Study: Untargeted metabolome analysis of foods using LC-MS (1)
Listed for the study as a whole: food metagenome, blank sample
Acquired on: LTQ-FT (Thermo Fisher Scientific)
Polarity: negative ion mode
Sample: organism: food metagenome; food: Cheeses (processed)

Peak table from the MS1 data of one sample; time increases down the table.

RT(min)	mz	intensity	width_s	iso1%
42.82	837.938	4.7e4	10	78
42.82	613.829	4.1e4	26	-
42.82	1028.526	3.9e4	14	42
42.82	1086.537	3.9e4	11	-
42.82	790.411	3.6e4	10	-
42.82	974.466	3.3e4	10	-
42.82	1109.528	3.0e4	13	65
42.85	1145.599	9.2e4	11	57
42.85	613.813	5.7e4	17	-
42.85	860.940	4.2e4	13	71
42.85	789.184	4.2e4	5	-
42.85	898.491	4.0e4	10	45
42.85	424.950	3.4e4	35	-
42.87	973.472	1.0e5	14	117
42.87	1056.542	3.7e4	15	-
42.87	1052.570	3.7e4	19	-
42.87	1083.596	3.6e4	9	44
42.87	1325.206	3.0e4	6	92
42.87	973.552	2.7e4	12	63
42.90	976.014	1.4e5	14	-
42.90	1032.537	7.0e4	13	49
42.90	690.528	6.6e4	9	-
42.90	1375.168	6.6e4	13	130
42.90	552.423	4.3e4	39	-
42.90	1381.028	3.4e4	24	-
42.90	984.498	3.3e4	13	116
42.90	975.461	3.0e4	13	28
42.90	920.698	2.8e4	15	-
42.90	974.047	2.6e4	16	71
42.90	964.537	2.6e4	29	-
42.92	998.516	1.1e5	12	39
42.92	613.792	5.1e4	18	-
42.92	1111.563	4.1e4	9	129
42.92	394.589	3.3e4	27	-
42.92	1011.471	3.3e4	11	40
42.92	394.597	3.1e4	29	-
42.92	424.942	3.0e4	29	-
42.92	424.937	2.8e4	8	-
42.95	690.507	6.7e4	16	-
42.95	991.496	6.3e4	14	121
42.97	1025.498	6.7e4	12	51
42.97	789.172	5.4e4	9	-
42.97	1090.592	4.3e4	20	56
42.97	1002.427	4.2e4	17	45
42.97	1104.823	3.2e4	15	-
42.97	884.422	2.6e4	11	-
43.00	685.284	7.9e4	16	47
43.00	552.442	3.7e4	7	-
43.00	516.304	3.5e4	10	-
43.00	275.104	3.0e4	14	-
43.00	471.283	2.9e4	14	-
43.02	613.838	7.2e4	9	-
43.02	1152.672	4.3e4	14	79
43.05	941.445	1.3e5	12	37
43.05	1151.602	1.0e5	16	68
43.05	981.044	7.5e4	10	105
43.05	871.955	6.6e4	14	78
43.05	581.368	6.2e4	14	31
43.05	1350.748	5.7e4	8	138
43.05	941.548	3.6e4	14	47
43.05	1279.721	3.4e4	11	78
43.05	1178.619	3.3e4	14	62
43.07	745.343	7.5e4	16	31
43.07	188.304	4.4e4	14	-
43.07	471.237	3.4e4	17	-
43.07	938.495	3.2e4	13	-
43.07	1115.681	2.9e4	12	68
43.10	1411.740	1.2e5	11	78
43.10	600.326	1.2e5	15	23
43.10	1439.775	5.2e4	11	146
43.10	690.516	4.5e4	25	-
43.10	1137.612	4.2e4	15	64
43.10	963.479	3.4e4	14	54
43.10	1331.652	3.2e4	14	154
43.10	1238.876	2.7e4	10	-
43.10	826.928	2.5e4	14	-
43.14	881.455	1.7e5	14	100
43.14	904.959	1.1e5	12	27
43.14	1206.608	7.6e4	12	82
43.14	1086.528	7.1e4	18	61
43.14	690.535	6.4e4	14	-
43.14	1069.581	5.3e4	12	70
43.14	552.433	4.0e4	11	-
43.14	1181.573	3.9e4	12	49
43.14	424.952	3.2e4	15	-
43.14	394.599	2.9e4	15	-
43.14	1238.541	2.7e4	15	-
43.18	902.513	1.3e5	15	44
43.18	643.331	1.3e5	15	37
43.18	1134.410	1.3e5	14	51
43.18	733.359	4.8e4	12	108
43.18	451.220	4.3e4	21	-
43.18	789.153	4.0e4	12	-
43.18	937.994	3.5e4	14	49
43.18	988.548	3.3e4	12	53
43.18	899.443	2.9e4	12	-
43.18	424.932	2.8e4	14	-
43.18	1212.591	2.8e4	12	72
43.18	394.580	2.7e4	12	-
43.21	1012.533	6.3e4	12	51
43.21	566.700	5.6e4	15	-
43.21	795.464	3.6e4	15	-
43.25	813.437	5.3e4	12	42
43.25	1077.513	4.8e4	11	42
43.25	669.289	4.3e4	18	38
43.25	1070.539	3.2e4	13	47
43.25	882.423	3.1e4	13	-
43.25	521.241	2.8e4	17	-
43.25	696.373	2.5e4	18	-
43.28	1213.518	3.2e4	15	69
43.30	787.400	4.9e4	12	41
43.30	1164.609	4.3e4	26	64
43.30	1374.696	3.0e4	6	60
43.33	851.417	1.5e5	13	37
43.33	770.409	9.8e4	13	41
43.33	1416.727	6.6e4	11	197
43.33	1022.495	4.2e4	13	43
43.33	1100.564	3.1e4	19	-
43.33	1038.030	2.9e4	10	117
43.35	814.932	9.6e4	11	76
43.35	762.351	3.7e4	20	-
43.38	880.972	4.1e4	11	111
43.38	705.325	3.0e4	14	39
43.38	1031.489	2.6e4	14	54
43.41	1231.633	8.8e4	12	129
43.41	1224.646	2.6e4	12	84
43.43	785.421	1.1e5	32	36
43.43	827.435	6.0e4	14	37
43.43	865.921	5.0e4	12	82
43.43	1041.476	2.8e4	14	38
43.43	1031.558	2.6e4	9	58
43.46	883.491	3.3e4	11	48
43.48	1015.597	8.6e4	11	41
43.48	913.502	4.0e4	12	50
43.48	1134.663	2.7e4	12	60
43.51	704.346	1.6e5	14	35
43.51	969.479	1.1e5	16	110
43.51	496.315	6.4e4	12	28
43.51	813.384	3.3e4	17	42
43.51	720.358	2.9e4	16	35
43.54	690.556	6.0e4	12	-
43.54	1280.642	4.4e4	16	-
43.54	959.463	3.6e4	16	-
43.54	424.961	3.3e4	12	-
43.54	1101.063	3.0e4	12	-
43.54	394.606	2.9e4	14	-
43.56	786.373	5.5e4	12	37
43.56	967.431	5.4e4	44	-
43.56	690.545	5.1e4	22	-
43.56	789.192	4.3e4	31	-
43.56	687.869	4.2e4	11	70
43.56	1266.649	3.2e4	14	-
43.59	613.809	4.6e4	6	-
43.59	552.430	2.9e4	6	-
43.61	1079.589	1.5e5	14	57
43.61	1181.639	1.1e5	11	122
43.61	1244.579	1.1e5	11	51
43.61	613.830	6.3e4	16	-
43.61	789.205	5.0e4	9	-
43.61	1070.509	4.2e4	13	106
43.61	552.449	4.2e4	16	-
43.61	744.332	3.5e4	21	43
43.61	1244.739	3.3e4	11	75
43.61	1281.645	3.2e4	14	62
43.61	394.610	3.2e4	26	-
43.61	248.942	3.1e4	11	-
43.64	1022.591	1.7e5	14	49
43.64	889.486	1.4e5	22	37
43.64	889.471	6.5e4	24	-
43.64	690.563	4.2e4	13	-
43.64	889.554	2.8e4	22	51
43.64	1267.654	2.6e4	8	-
43.67	613.845	5.9e4	11	-
43.67	852.487	4.7e4	13	46
43.67	749.353	4.7e4	19	50
43.67	787.422	3.9e4	10	-
43.67	552.460	3.6e4	10	-
43.67	424.972	2.9e4	13	-
43.67	951.481	2.6e4	13	54
43.69	924.456	1.6e5	15	50
43.69	951.451	1.5e5	10	75
43.69	1315.614	5.9e4	13	152
43.69	1003.560	3.3e4	20	55
43.69	722.338	3.1e4	19	-
43.69	394.600	3.0e4	15	-
43.69	925.443	2.9e4	16	27
43.69	177.908	2.8e4	21	-
43.72	613.855	5.7e4	11	-
43.72	1059.566	3.6e4	11	56
43.72	424.978	3.2e4	10	-
43.72	394.624	3.2e4	10	-
43.72	1023.043	2.7e4	8	125
43.72	890.474	2.7e4	27	-
43.75	1089.580	4.7e4	10	121
43.75	1093.528	3.8e4	25	61
43.78	1056.519	4.5e4	13	53
43.78	424.964	2.6e4	15	-
43.80	685.285	6.3e4	18	31
43.80	773.470	6.2e4	13	34
43.80	613.828	4.9e4	15	-
